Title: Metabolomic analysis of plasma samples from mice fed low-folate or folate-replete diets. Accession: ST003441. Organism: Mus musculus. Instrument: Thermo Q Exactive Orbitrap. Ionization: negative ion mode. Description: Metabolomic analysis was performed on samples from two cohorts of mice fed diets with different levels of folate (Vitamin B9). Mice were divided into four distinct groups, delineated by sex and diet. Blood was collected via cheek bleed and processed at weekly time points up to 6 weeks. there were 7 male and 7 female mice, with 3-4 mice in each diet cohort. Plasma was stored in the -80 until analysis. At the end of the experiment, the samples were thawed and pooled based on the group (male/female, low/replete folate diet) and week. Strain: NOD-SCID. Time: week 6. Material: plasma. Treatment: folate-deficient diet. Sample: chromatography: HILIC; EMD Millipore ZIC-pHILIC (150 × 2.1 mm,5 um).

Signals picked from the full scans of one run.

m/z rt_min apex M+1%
838.396 18.01 1.4e5 -
162.907 18.01 1.3e5 -
377.984 18.03 6.7e4 -
803.074 18.03 6.7e4 -
246.930 18.05 9.3e4 -
767.418 18.07 2.4e5 -
188.932 18.07 1.6e5 -
122.964 18.07 1.5e5 -
895.373 18.07 1.3e5 -
150.963 18.07 5.6e4 -
878.712 18.07 5.1e4 -
188.949 18.09 1.4e5 -
873.718 18.09 7.8e4 -
262.908 18.09 7.1e4 -
944.028 18.09 6.8e4 -
789.742 18.09 6.4e4 -
854.728 18.11 9.5e4 -
836.741 18.13 9.7e4 -
200.958 18.13 8.4e4 -
180.959 18.13 7.8e4 -
312.012 18.13 6.0e4 -
92.022 18.13 5.5e4 -
909.038 18.13 4.7e4 -
845.729 18.13 4.3e4 -
783.758 18.15 1.2e5 -
571.826 18.15 8.8e4 -
797.415 18.15 5.7e4 -
604.811 18.17 1.5e5 -
763.761 18.17 1.4e5 -
657.794 18.17 1.4e5 -
730.774 18.17 1.3e5 -
677.793 18.17 1.1e5 -
816.742 18.17 1.1e5 -
868.059 18.17 6.5e4 -
748.762 18.17 6.0e4 -
869.726 18.17 5.1e4 -
852.716 18.17 5.0e4 -
862.735 18.17 4.8e4 -
140.966 18.17 4.0e4 -
252.951 18.19 3.7e5 -
